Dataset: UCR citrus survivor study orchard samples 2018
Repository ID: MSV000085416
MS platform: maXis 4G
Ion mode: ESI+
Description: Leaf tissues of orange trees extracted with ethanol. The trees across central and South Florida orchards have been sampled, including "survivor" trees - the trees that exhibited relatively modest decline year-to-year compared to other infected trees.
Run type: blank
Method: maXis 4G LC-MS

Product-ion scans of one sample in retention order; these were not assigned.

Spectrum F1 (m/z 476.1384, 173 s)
Top (above 60% of base peak): [251.0685]
High (25-60%): [229.0851]
Mid (5-25%): [269.0786, 371.1027, 252.0708, 230.0913]
Low (below 5%): [245.1133, 380.1075, 229.0569, 175.0390]

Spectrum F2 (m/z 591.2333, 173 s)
Top (above 60% of base peak): [349.1405]
High (25-60%): [345.2407]
Mid (5-25%): [265.0815, 350.1470, 476.1361, 371.1009, 281.0794, 266.0721, 257.0604, 243.1734]

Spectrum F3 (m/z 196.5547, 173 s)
Top (above 60% of base peak): [170.0410]
High (25-60%): [152.0312, 161.0368]
Mid (5-25%): [134.0191, 143.0233, 179.0463, 182.0482, 193.0559, 153.0362, 89.9605]

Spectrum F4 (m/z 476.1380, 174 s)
Top (above 60% of base peak): [251.0681]
High (25-60%): [229.0848]
Mid (5-25%): [269.0800, 252.0724, 371.1028, 245.1213]
Low (below 5%): [372.1074, 230.0935, 266.0681, 365.1171]

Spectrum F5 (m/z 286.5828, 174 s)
Top (above 60% of base peak): [275.0758, 229.0852]
High (25-60%): [266.0681]
Mid (5-25%): [175.0344, 201.0585, 248.0655, 239.0469, 263.0690, 270.0172, 262.8481]

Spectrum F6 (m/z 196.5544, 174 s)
Top (above 60% of base peak): [170.0414, 161.0350]
High (25-60%): [143.0246, 193.0588, 182.0497]
Mid (5-25%): [152.0291, 134.0216, 179.0462, 184.0493, 115.0314]

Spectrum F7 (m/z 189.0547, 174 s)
Top (above 60% of base peak): [131.0505]
High (25-60%): [175.0624, 185.0493, 166.0576, 167.0378, 176.0408, 104.0214, 159.0416, 161.0617, 132.0575]

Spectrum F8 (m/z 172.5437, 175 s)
Top (above 60% of base peak): [150.0135, 161.0334, 152.0307]
High (25-60%): [132.0027, 160.0454]
Mid (5-25%): [84.9526, 150.0686, 153.9627, 170.0631, 98.0606]

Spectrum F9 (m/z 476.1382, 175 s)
Top (above 60% of base peak): [251.0685]
High (25-60%): [229.0867]
Mid (5-25%): [269.0792, 371.1050, 230.0883, 252.0708, 245.1172]
Low (below 5%): [270.0806, 380.1132, 266.0680]

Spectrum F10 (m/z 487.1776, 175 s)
Top (above 60% of base peak): [259.0970]
Mid (5-25%): [260.1006, 229.0850, 229.0493, 227.0710, 189.0525, 386.1101]
Low (below 5%): [243.0992, 230.0873, 213.0545]

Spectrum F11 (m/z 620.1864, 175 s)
Top (above 60% of base peak): [229.0874, 401.1180, 259.0961]
High (25-60%): [203.1887, 506.1480, 402.1084, 361.2291, 272.0667, 377.0313, 475.9908]

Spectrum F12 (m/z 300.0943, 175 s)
Top (above 60% of base peak): [175.0393, 231.0992]
High (25-60%): [296.0710, 281.0897]
Mid (5-25%): [232.1079, 268.0510, 259.0893, 275.0741, 271.0330, 181.1246]

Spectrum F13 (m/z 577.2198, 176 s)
Top (above 60% of base peak): [349.1411]
Mid (5-25%): [350.1451, 346.2432, 345.2391]
Low (below 5%): [81.0294, 281.0801, 251.0715, 321.1454, 351.1452, 347.2488]

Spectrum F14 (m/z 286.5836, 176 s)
Top (above 60% of base peak): [275.0757]
High (25-60%): [229.0868, 266.0670]
Mid (5-25%): [165.0691, 248.0618, 284.0895, 273.0684, 184.9892, 214.0579, 161.0346]

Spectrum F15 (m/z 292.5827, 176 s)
Top (above 60% of base peak): [251.0681]
Mid (5-25%): [269.0819, 252.0722]
Low (below 5%): [229.0429, 290.0772, 270.0800, 241.1072, 281.0805, 197.0469, 131.0041]

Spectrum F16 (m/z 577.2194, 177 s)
Top (above 60% of base peak): [349.1412]
High (25-60%): [350.1432]
Mid (5-25%): [346.2444, 345.2382]
Low (below 5%): [321.1428, 243.1718, 251.0695, 125.0537, 244.1736, 351.1454]

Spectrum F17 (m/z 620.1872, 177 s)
Top (above 60% of base peak): [506.1522, 539.9944, 361.2314, 211.0735]
High (25-60%): [317.0411, 401.1136, 303.0049, 359.2210, 541.0121, 281.0805]

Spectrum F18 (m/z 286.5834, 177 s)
Top (above 60% of base peak): [229.0847, 275.0700]
High (25-60%): [266.0720, 213.0484, 175.0360]
Mid (5-25%): [161.0103, 245.0675, 273.0602, 239.0473, 245.0314]

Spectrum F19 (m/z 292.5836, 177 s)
Top (above 60% of base peak): [251.0679]
Mid (5-25%): [269.0791, 252.0708]
Low (below 5%): [270.0807, 290.0817, 253.0746, 264.0885, 228.0690, 289.0653, 231.0830]

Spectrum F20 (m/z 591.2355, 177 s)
Top (above 60% of base peak): [349.1435]
Mid (5-25%): [266.0756, 265.0865, 371.1033, 345.2354, 350.1411, 285.0447, 346.2564, 331.2274, 243.1702]

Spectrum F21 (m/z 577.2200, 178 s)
Top (above 60% of base peak): [349.1410]
High (25-60%): [350.1439]
Mid (5-25%): [345.2411, 346.2441, 243.1732, 251.0685]
Low (below 5%): [81.0298, 321.1526, 244.1740, 347.2435]

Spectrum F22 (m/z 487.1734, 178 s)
Top (above 60% of base peak): [259.0966]
Mid (5-25%): [260.1011, 229.0845, 229.0487, 217.0493, 386.1060]
Low (below 5%): [261.1017, 230.0905, 213.0563, 243.1049]

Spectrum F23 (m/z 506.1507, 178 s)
Top (above 60% of base peak): [281.0786]
High (25-60%): [251.0690, 259.0947]
Mid (5-25%): [299.0887, 229.0865, 282.0842, 265.0806, 252.0734, 269.0811, 230.0875]

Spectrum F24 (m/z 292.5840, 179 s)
Top (above 60% of base peak): [251.0678]
Mid (5-25%): [269.0785, 252.0728]
Low (below 5%): [281.0793, 229.0923, 270.0777, 164.9499, 289.0901, 172.0465, 277.0636]

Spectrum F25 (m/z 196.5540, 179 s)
Top (above 60% of base peak): [170.0411, 152.0318, 161.0365]
High (25-60%): [182.0517, 134.0219, 143.0249, 193.0543]
Mid (5-25%): [179.0440, 157.0704, 191.0583]

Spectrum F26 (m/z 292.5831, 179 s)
Top (above 60% of base peak): [251.0677]
High (25-60%): [269.0791]
Mid (5-25%): [252.0697]
Low (below 5%): [281.0744, 270.0767, 290.0793, 253.0747, 265.0403, 233.0449, 251.8069]

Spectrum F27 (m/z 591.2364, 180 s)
Top (above 60% of base peak): [349.1403]
High (25-60%): [476.1365, 345.2399]
Mid (5-25%): [371.1061, 350.1476, 265.0878, 346.2444, 267.0940, 257.0622, 266.0699]

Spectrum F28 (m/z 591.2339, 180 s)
Top (above 60% of base peak): [349.1423]
Mid (5-25%): [243.1685, 267.1026, 345.2410, 371.1023, 265.0861, 81.0310, 266.0684, 476.1324, 346.2454]

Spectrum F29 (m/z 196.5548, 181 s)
Top (above 60% of base peak): [161.0365]
High (25-60%): [170.0417, 152.0288, 143.0241]
Mid (5-25%): [193.0572, 179.0442, 134.0236, 182.0502, 155.0843, 108.0025]

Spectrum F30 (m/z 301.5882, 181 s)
Top (above 60% of base peak): [290.0788]
High (25-60%): [281.0752, 176.0411, 229.0494, 272.0711]
Mid (5-25%): [293.0821, 175.0372, 259.0921, 209.0599, 229.0860]

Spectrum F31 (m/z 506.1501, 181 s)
Top (above 60% of base peak): [281.0776]
High (25-60%): [259.0970, 251.0685]
Mid (5-25%): [299.0876, 229.0842, 282.0816, 260.0998, 269.0782]
Low (below 5%): [265.0818, 280.1346]

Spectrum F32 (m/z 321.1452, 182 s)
Top (above 60% of base peak): [281.0791]
Mid (5-25%): [299.0898, 282.0827, 259.0970]
Low (below 5%): [227.0726, 319.2324, 281.0310, 226.0654, 288.0592, 300.1001]

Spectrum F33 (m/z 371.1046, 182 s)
Top (above 60% of base peak): [347.0219]
High (25-60%): [369.1775, 369.0996, 229.0842, 327.1703, 369.0299, 254.1259]
Mid (5-25%): [244.0964, 257.1227, 363.1270]

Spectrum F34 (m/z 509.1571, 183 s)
Top (above 60% of base peak): [281.0787]
High (25-60%): [251.0680]
Mid (5-25%): [299.0899, 282.0838, 269.0781, 252.0715]
Low (below 5%): [265.0837, 300.0898, 401.1105, 270.0847]

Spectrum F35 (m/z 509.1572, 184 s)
Top (above 60% of base peak): [281.0784]
High (25-60%): [251.0686]
Mid (5-25%): [299.0893, 282.0802, 269.0777]
Low (below 5%): [252.0710, 265.0855, 283.0871, 401.1175, 300.0901]

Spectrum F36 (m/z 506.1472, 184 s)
Top (above 60% of base peak): [281.0780]
High (25-60%): [251.0681, 259.0960]
Mid (5-25%): [299.0887, 229.0862, 282.0842, 260.1005, 269.0778, 252.0720]
Low (below 5%): [401.1102]

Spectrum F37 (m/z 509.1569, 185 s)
Top (above 60% of base peak): [281.0786]
High (25-60%): [251.0678]
Mid (5-25%): [282.0814, 299.0891, 252.0714, 269.0791]
Low (below 5%): [401.1220, 283.0827, 265.0793, 267.0994]

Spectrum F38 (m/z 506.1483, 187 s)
Top (above 60% of base peak): [281.0793]
High (25-60%): [251.0689, 259.0966]
Mid (5-25%): [299.0885, 229.0863, 269.0779, 282.0811, 260.1013]
Low (below 5%): [265.0853, 272.0695]

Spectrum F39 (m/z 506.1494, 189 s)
Top (above 60% of base peak): [281.0784]
High (25-60%): [251.0683, 259.0957]
Mid (5-25%): [299.0903, 229.0857, 282.0829, 269.0758, 265.0810]
Low (below 5%): [401.1104, 260.0952]

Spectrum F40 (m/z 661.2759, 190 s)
Top (above 60% of base peak): [403.1842]
High (25-60%): [335.1262, 404.1898, 337.1045, 385.1259, 259.0919]
Mid (5-25%): [399.1323, 229.0924, 324.1061, 506.1647]

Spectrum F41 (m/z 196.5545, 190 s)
Top (above 60% of base peak): [161.0364, 170.0384]
High (25-60%): [152.0305, 179.0468, 193.0545, 134.0195]
Mid (5-25%): [182.0498, 191.0568, 143.0216, 155.0810]

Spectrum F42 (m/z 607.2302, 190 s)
Top (above 60% of base peak): [349.1410]
Mid (5-25%): [350.1447, 281.0776, 346.2448, 243.1717, 345.2403]
Low (below 5%): [386.1072, 125.0556, 347.2422, 491.1415]

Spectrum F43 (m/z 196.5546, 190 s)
Top (above 60% of base peak): [161.0358, 170.0409]
High (25-60%): [143.0269, 152.0302, 193.0579, 179.0452]
Mid (5-25%): [129.0691, 134.0197, 182.0498, 141.0714]

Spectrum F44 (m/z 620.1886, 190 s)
Top (above 60% of base peak): [506.1522, 401.1141, 393.2954]
High (25-60%): [333.0649, 272.0727, 617.2098, 297.0491, 410.1209, 386.1113, 163.1496]

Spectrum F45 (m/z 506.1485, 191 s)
Top (above 60% of base peak): [281.0785]
High (25-60%): [251.0675, 259.0959]
Mid (5-25%): [299.0891, 229.0857, 282.0837, 252.0713, 269.0806, 260.0984]
Low (below 5%): [229.0508]

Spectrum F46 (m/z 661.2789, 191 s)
Top (above 60% of base peak): [403.1865]
High (25-60%): [404.1956, 335.1249]
Mid (5-25%): [434.1197, 203.1751, 203.0638, 383.1091, 95.0848, 280.0863, 281.0747]

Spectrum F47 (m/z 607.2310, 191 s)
Top (above 60% of base peak): [349.1417]
Mid (5-25%): [350.1448, 346.2426, 345.2422, 281.0774, 125.0568, 386.1076, 491.1418]
Low (below 5%): [299.0900, 243.1747]

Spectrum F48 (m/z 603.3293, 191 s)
Top (above 60% of base peak): [349.1417]
High (25-60%): [345.2395, 243.1709]
Mid (5-25%): [125.0569, 81.0303, 346.2453, 281.0763, 350.1504, 386.1135]
Low (below 5%): [363.2477]

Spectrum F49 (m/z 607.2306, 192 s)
Top (above 60% of base peak): [349.1413]
High (25-60%): [350.1432]
Mid (5-25%): [125.0570, 346.2428, 345.2402, 243.1704, 281.0761]
Low (below 5%): [386.1125, 351.1471, 266.0723]

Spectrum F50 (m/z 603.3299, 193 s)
Top (above 60% of base peak): [349.1422, 345.2412]
High (25-60%): [243.1711]
Mid (5-25%): [125.0580, 281.0758, 346.2432, 350.1464, 163.1476, 244.1757, 81.0319]

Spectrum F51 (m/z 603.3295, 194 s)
Top (above 60% of base peak): [349.1407, 345.2395]
Mid (5-25%): [243.1715, 81.0306, 281.0787, 346.2442, 350.1432, 125.0572, 327.1609, 386.1080]

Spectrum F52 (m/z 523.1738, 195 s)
Top (above 60% of base peak): [265.0849]
High (25-60%): [281.0768, 267.1006]
Mid (5-25%): [266.0884, 147.1207, 280.1342, 299.0915, 417.1264, 267.0587]
Low (below 5%): [163.1518]

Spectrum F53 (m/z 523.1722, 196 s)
Top (above 60% of base peak): [265.0829]
High (25-60%): [281.0779, 267.0997]
Mid (5-25%): [266.0889, 411.1350, 282.0812, 521.1412, 299.0905, 416.1188]
Low (below 5%): [420.1556]

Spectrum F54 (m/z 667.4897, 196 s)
Top (above 60% of base peak): [345.2421, 349.1405]
High (25-60%): [346.2458, 243.1759]
Mid (5-25%): [125.0573, 81.0306, 163.1474, 281.0768, 657.1926, 395.1255]

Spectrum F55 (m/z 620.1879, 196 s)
Top (above 60% of base peak): [401.1138, 506.6553, 287.0745]
High (25-60%): [361.2235, 506.1544, 285.0383, 281.0747, 386.1176, 379.0703, 345.0630]

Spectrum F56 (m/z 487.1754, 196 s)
Top (above 60% of base peak): [259.0970]
Mid (5-25%): [229.0876, 260.0994, 229.0495, 201.0543, 227.0694, 217.0469]
Low (below 5%): [213.0551, 243.1022, 386.1057]

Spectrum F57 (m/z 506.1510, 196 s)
Top (above 60% of base peak): [281.0793]
High (25-60%): [251.0679, 259.0959]
Mid (5-25%): [299.0888, 282.0839, 229.0862, 269.0775, 260.1034]
Low (below 5%): [265.0842, 300.0927]

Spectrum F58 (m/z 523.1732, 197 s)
Top (above 60% of base peak): [265.0840, 281.0781]
High (25-60%): [267.1008, 266.0862]
Mid (5-25%): [259.0959, 299.0884, 282.0769, 387.1060]
Low (below 5%): [159.0335, 380.1203]

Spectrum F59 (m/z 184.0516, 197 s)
Top (above 60% of base peak): [170.0426, 159.9683, 141.9574]
High (25-60%): [152.0301, 97.9670, 141.9754, 163.1133, 161.0331]
Mid (5-25%): [131.9723, 179.0474]

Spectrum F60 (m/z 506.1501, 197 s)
Top (above 60% of base peak): [281.0786]
High (25-60%): [251.0671, 259.0972]
Mid (5-25%): [299.0894, 229.0841, 282.0808, 260.0976, 269.0764]
Low (below 5%): [252.0698, 386.1069]
